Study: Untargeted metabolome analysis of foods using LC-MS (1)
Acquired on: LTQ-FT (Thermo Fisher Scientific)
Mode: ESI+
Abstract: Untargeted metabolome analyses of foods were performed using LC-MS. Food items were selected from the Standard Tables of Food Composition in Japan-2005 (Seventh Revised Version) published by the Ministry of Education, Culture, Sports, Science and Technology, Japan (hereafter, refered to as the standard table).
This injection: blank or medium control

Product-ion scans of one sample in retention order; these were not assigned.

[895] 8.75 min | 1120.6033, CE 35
343.4089 7
566.0972 9
778.4348 13
890.2572 9
990.0420 15
994.8397 46
1073.7365 100

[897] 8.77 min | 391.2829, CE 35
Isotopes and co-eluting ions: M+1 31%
149.0029 100
149.9506 39
167.0315 49
259.9805 7
278.9652 31
279.9656 82
314.1087 8
350.8841 11
355.0508 4
383.3658 6

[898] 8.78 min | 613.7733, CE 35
282.0150 70
355.8411 44
400.4304 100
506.7084 75
544.8918 97
568.0301 75
607.6465 65

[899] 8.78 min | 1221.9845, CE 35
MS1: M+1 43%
778.0646 13
878.1140 27
878.7501 10
890.3381 14
978.0026 20
979.0282 9
989.9615 53
991.1951 13
1090.1268 100
1091.0809 9

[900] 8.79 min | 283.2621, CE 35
133.0972 4
136.9201 8
149.1340 12
151.1057 8
185.1162 6
227.0414 10
239.2417 7
241.1560 28
242.8249 6
265.3095 100

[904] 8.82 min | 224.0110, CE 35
177.9861 8
179.1596 2
182.8704 100
192.8704 3
204.0821 4
205.9277 6
207.0918 20
208.2530 8

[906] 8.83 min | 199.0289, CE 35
68.8898 8
72.0136 7
83.0224 10
96.8849 10
110.9995 12
114.0674 10
121.0775 15
139.1454 10
157.8827 100
181.1318 22

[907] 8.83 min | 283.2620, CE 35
85.0789 4
123.0871 4
133.1479 6
135.1210 19
165.1543 6
199.2281 4
241.2114 16
241.9441 10
247.2661 29
265.2316 100

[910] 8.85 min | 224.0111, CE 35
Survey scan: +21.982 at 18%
178.1501 8
182.8018 100
207.0055 41

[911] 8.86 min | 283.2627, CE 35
89.0199 6
162.8903 7
183.1180 5
191.0663 9
205.1369 5
225.1626 5
227.0461 6
242.1560 10
247.1888 21
265.2014 100

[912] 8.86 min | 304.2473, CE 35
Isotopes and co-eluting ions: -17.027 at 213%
138.9545 12
218.8842 10
244.2225 10
262.7855 100
263.7169 53
280.9595 35
283.9918 9
286.8167 99
292.2607 18
294.7579 10

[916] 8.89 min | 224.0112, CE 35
155.8523 4
177.9458 2
182.9974 100
200.9397 5
207.2260 28
208.1364 2

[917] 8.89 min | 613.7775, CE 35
358.1436 13
369.6910 30
371.3245 24
543.2737 43
586.4823 31
595.4384 100
604.0905 75
604.9092 70

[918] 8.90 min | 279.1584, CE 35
149.0650 5
166.9251 11
201.0124 3
204.8636 100
221.1446 2
237.7378 5
251.2388 4
260.8793 4

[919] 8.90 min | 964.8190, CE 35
457.0752 10
884.7293 100
927.1556 16
936.9414 12
955.8652 71

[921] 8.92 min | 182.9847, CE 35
123.0539 3
141.9314 100

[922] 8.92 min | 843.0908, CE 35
718.0756 100

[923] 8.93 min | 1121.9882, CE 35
566.1038 6
665.8002 15
677.9847 9
778.0994 27
779.3635 6
878.1455 42
890.0759 35
890.7466 13
990.1301 100
991.2800 17

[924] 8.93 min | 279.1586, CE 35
148.9609 21
166.9331 15
173.1590 3
176.8813 3
204.7806 100
209.1074 5
243.0834 4
250.9935 7
258.8187 3
261.3076 8

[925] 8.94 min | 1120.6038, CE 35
778.0588 100
878.2924 31
889.8103 66
970.3601 84
990.3843 24
1046.3293 44
1058.1277 76
1103.2180 39

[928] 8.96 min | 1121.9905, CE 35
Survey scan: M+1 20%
665.9210 4
746.3527 3
765.8042 7
778.0774 18
779.2708 9
828.0829 2
878.1545 28
890.0798 31
990.1414 100
991.1110 14

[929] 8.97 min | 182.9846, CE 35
141.9426 100

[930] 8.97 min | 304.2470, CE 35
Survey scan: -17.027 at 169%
187.9640 19
245.1485 24
259.0721 32
262.7793 100
263.9347 64
277.1087 19
280.8365 26
281.7957 13
286.1920 42
286.9093 78

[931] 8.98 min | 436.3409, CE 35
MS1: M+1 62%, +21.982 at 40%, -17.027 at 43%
278.9681 2
391.0465 100
405.2076 3

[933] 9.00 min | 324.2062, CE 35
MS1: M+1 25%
268.1513 100

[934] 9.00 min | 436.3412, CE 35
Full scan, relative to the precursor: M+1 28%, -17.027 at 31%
260.0739 9
279.2808 8
361.1553 8
376.7588 11
390.9188 100
394.7018 14

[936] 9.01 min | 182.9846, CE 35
141.8713 100

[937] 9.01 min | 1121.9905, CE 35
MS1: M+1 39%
645.7507 15
766.1877 10
779.2023 12
878.1328 35
879.0751 41
890.3767 42
990.0503 100
991.2987 17
1008.0968 8
1049.7097 14

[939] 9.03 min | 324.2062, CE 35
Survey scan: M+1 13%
211.9825 2
268.1472 100

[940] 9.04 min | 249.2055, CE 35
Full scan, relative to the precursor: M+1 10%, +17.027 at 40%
101.0869 4
172.9842 100
175.0149 14
198.2515 2
209.0232 3
210.8054 3

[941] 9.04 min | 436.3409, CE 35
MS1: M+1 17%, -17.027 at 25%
376.9147 2
383.1674 2
390.9846 100
415.1281 3
419.0799 3

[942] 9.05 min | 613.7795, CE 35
357.1050 61
539.1015 11
555.7304 18
592.1765 100
597.7474 64

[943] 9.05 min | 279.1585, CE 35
149.0564 19
155.1585 3
166.9840 17
204.8070 100
235.2099 3
261.1127 10

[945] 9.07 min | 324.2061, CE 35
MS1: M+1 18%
212.1124 3
268.2039 100

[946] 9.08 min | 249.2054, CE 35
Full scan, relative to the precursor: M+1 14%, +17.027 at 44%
114.8588 27
116.9470 12
172.8047 100
174.9308 21
193.2120 3
194.9747 3
203.0541 4
206.8213 4
207.8926 6
231.0354 10

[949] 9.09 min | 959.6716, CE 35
299.3951 100
340.7835 42
894.8243 81
932.0992 77

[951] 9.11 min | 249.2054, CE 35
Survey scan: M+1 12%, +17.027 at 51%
116.9706 3
153.1358 2
154.1870 2
172.9231 100
192.9193 4
208.1434 2
231.0152 11

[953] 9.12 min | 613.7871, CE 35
259.1691 68
504.9556 71
505.9897 39
571.0345 100
594.4564 38
604.8796 57

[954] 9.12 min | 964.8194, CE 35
842.1935 69
935.7787 21
955.9772 100

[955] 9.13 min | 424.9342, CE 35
174.8864 11
381.2022 25
383.9622 18
407.2308 100

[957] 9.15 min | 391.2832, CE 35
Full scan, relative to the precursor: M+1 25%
148.9956 100
149.9196 23
166.8416 30
261.1727 8
278.9711 65
279.9240 40
330.6622 5
346.8047 6
351.0716 20
373.8153 13

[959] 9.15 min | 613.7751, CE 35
568.0552 37
570.6960 10
593.2873 100
595.0749 25
596.3676 23

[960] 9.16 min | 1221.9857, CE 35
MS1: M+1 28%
766.5978 8
778.0494 9
779.1495 5
878.2367 33
879.1985 5
889.9871 23
978.1527 19
990.0809 55
1090.0317 100
1091.0537 23

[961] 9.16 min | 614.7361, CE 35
261.2525 78
357.2166 62
503.0309 61
567.8659 35
571.1122 95
572.8877 72
596.8602 27
604.2092 100

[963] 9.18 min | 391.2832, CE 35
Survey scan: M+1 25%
122.1154 12
149.0165 100
149.9582 39
167.9256 10
193.0509 17
261.7705 19
279.0633 60
280.0101 65
350.7540 14
375.0310 11

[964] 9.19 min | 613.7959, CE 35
243.0117 24
524.7542 41
550.8630 21
605.3885 100

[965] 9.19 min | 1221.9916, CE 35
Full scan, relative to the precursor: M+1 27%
758.0568 9
879.0248 8
890.3203 52
891.3370 15
977.9896 10
979.0688 8
990.1266 15
1070.1973 7
1089.9717 100
1212.9918 36

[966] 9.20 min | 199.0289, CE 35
80.9857 4
83.0011 8
92.9325 11
97.0925 19
106.9655 4
111.0865 11
120.8589 9
157.9256 100
163.0099 8
181.0623 16

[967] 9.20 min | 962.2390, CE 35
321.2447 19
909.7275 18
915.9872 100

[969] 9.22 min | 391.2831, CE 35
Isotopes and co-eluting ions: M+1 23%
128.9254 16
149.0746 86
149.9957 100
258.9755 22
260.8381 61
279.1432 56
280.0203 65
346.6953 19
371.9531 100
380.3877 29

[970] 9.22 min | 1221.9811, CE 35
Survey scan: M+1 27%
765.8927 6
778.3087 15
867.6079 6
877.9137 19
890.2184 14
965.4581 6
990.0602 56
1069.8594 6
1089.9874 100
1091.0961 24

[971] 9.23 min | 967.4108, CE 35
409.8921 100
575.9769 27
611.8662 29
732.8628 31
851.6192 20

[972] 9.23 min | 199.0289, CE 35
68.9322 7
80.9513 6
83.0623 8
95.0540 8
96.9894 19
110.9926 30
121.0920 18
157.9496 100
163.1610 6
180.9311 39

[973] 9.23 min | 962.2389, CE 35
370.6634 14
392.1751 40
917.2823 27
941.0355 70
952.7068 100

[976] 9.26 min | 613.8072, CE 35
521.0845 24
583.7357 100
604.6413 36

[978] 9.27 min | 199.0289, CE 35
68.8891 6
82.9721 13
93.0028 9
96.9326 14
107.0488 9
111.0087 21
124.9051 9
128.1575 14
157.9976 100
181.0724 21

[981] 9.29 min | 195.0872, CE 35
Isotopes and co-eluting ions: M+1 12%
88.8816 8
133.0278 8
138.0055 100
139.0995 4
154.0116 9
167.0602 2
177.1328 6

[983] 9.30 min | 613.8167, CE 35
419.0450 39
504.3001 23
511.2419 20
588.3776 56
592.6244 16
593.7661 100

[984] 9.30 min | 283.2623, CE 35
96.9950 12
134.9689 13
149.1920 7
163.1605 7
170.9014 11
177.0778 8
241.0778 18
241.8418 13
247.2195 34
265.3133 100

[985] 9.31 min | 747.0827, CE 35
610.8464 27
700.9246 100

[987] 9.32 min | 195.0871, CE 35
88.8825 4
132.9730 6
137.9265 100
153.9953 6
163.0416 2
176.9083 2

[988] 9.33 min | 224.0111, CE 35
97.0858 4
137.8858 2
179.0423 5
182.9085 100
194.1058 2
200.8546 4
207.1346 45

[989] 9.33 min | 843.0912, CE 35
449.8052 31
629.6641 47
705.9317 100
717.0238 19
824.1972 77

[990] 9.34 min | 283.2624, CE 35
111.0633 11
116.1373 25
134.9416 20
148.9747 9
163.0653 13
167.1732 12
241.1026 16
241.8409 12
265.2750 100
265.9460 15

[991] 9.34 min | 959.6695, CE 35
941.2380 100

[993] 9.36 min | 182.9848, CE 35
141.8412 100

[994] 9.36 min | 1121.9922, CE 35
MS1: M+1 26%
623.8269 6
778.2182 26
779.0288 6
878.2383 11
878.9453 8
890.1506 41
891.1296 8
990.1302 100
991.2556 19
1089.6885 10

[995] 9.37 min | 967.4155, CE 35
317.1954 100

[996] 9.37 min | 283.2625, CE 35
92.9624 5
107.0314 4
108.9209 11
129.0578 5
177.1490 8
191.0238 6
204.1582 6
237.0414 7
242.2219 7
265.1956 100

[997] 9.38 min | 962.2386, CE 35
739.4160 53
896.6125 32
939.5298 100

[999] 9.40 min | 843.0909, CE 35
549.4423 38
766.0025 41
793.7201 83
804.7170 57
820.2352 100
825.4063 94

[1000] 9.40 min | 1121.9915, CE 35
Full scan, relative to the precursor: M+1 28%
678.0465 16
679.1030 8
778.2944 26
790.1241 5
858.5731 12
878.0662 13
890.0702 21
970.1556 9
990.1062 100
990.8589 6

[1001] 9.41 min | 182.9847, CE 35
141.8338 100

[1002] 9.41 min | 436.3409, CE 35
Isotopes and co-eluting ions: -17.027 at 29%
279.1760 2
303.2622 2
391.1034 100
419.2069 4

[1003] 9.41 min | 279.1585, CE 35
148.8752 11
204.8476 100
220.9825 3
233.1154 4
238.0372 2
251.1373 5
260.8952 5

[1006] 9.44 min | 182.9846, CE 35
141.8358 100

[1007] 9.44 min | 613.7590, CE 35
356.1390 14
501.1887 37
523.8897 16
557.2181 100
567.8243 19
594.8604 33

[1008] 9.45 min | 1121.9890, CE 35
553.9157 6
666.1516 11
678.1464 7
778.1083 26
790.1344 7
878.0265 22
890.0505 39
890.9379 6
990.0707 100
991.0012 18

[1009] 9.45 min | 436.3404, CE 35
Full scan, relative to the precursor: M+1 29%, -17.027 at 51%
352.3884 2
391.0695 100
405.2922 5
408.5036 4

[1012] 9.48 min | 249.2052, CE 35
100.8739 8
114.9249 36
116.8773 14
134.9900 4
159.1474 2
173.0334 100
175.2284 4
203.1251 11
221.0684 3
231.0547 22

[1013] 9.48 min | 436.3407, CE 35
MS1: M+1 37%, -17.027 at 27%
259.9460 11
278.9846 10
304.8877 8
391.3403 100
418.2735 11

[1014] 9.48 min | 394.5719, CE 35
280.0782 44
282.8160 75
293.2398 34
314.7730 29
343.0320 35
348.0397 100
352.8963 30
353.7974 23
374.7633 22
376.8419 20

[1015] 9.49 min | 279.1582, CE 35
148.8880 18
167.0464 21
204.8366 100
220.9994 2
233.0581 3
237.7858 3
261.1285 17

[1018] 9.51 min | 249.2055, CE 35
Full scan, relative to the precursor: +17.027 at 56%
101.0691 3
114.8967 36
116.9198 7
133.1081 4
172.8886 100
174.9199 4
202.9540 5
206.8827 3
208.9930 6
231.0129 14

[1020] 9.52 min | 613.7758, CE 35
532.2133 38
578.6539 41
584.0270 78
594.0994 100
597.1011 30

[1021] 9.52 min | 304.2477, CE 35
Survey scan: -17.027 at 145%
170.8099 8
249.2714 7
257.9045 7
258.9053 32
262.8833 100
263.9447 39
280.7414 14
282.0121 6
286.9875 75
290.0972 7

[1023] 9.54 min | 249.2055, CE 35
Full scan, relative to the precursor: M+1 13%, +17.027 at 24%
114.8886 23
116.9387 10
172.9928 100
175.0086 8
193.1877 4
202.9733 7
206.8257 3
208.1226 7
220.9772 4
231.0225 12

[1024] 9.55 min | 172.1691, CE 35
125.9953 9
127.9093 3
130.8858 100
154.0094 20
155.0842 3
160.9831 4

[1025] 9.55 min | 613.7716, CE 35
572.2255 57
577.7510 100

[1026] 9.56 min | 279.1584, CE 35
149.1122 16
166.8706 22
204.8249 100
223.0266 3
233.1176 8
234.8049 3
236.1909 5
237.2761 5
258.2180 5
260.8898 9

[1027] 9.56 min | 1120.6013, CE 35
889.9496 54
990.0819 51
1008.1285 17
1074.5675 100

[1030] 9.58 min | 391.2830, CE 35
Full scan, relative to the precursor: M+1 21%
128.1360 10
149.0687 100
150.0928 60
167.1369 21
168.0297 30
260.7075 25
262.0414 6
303.2805 8
369.8890 9

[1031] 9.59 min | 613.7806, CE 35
361.2354 38
410.9825 44
567.4346 100
575.5450 49

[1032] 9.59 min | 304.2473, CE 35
183.0855 3
225.0321 9
258.1521 21
258.8719 36
262.9202 69
263.9748 65
275.9647 6
280.9930 8
285.9666 28
286.9966 100

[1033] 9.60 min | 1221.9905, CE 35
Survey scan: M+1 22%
555.1732 12
765.9673 25
878.1862 28
890.1958 13
978.2029 43
979.2153 18
990.1411 26
990.9823 12
1090.0784 100
1091.2354 43

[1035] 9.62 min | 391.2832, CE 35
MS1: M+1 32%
148.9410 100
150.0765 53
167.1022 6
167.9577 14
259.2493 7
260.8178 40
261.9960 10
280.3235 25
346.7830 24
374.3697 15

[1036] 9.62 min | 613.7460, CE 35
521.1760 100
591.8734 82
595.7853 72

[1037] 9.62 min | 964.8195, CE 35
501.6051 39
917.7924 58
934.1945 100

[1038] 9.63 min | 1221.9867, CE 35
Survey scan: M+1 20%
778.0621 11
877.9872 15
879.1067 12
890.1530 34
978.1198 24
979.2101 11
990.0146 68
991.0272 18
1089.9929 100
1091.1019 35

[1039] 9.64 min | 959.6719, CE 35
922.9121 93
941.5312 100
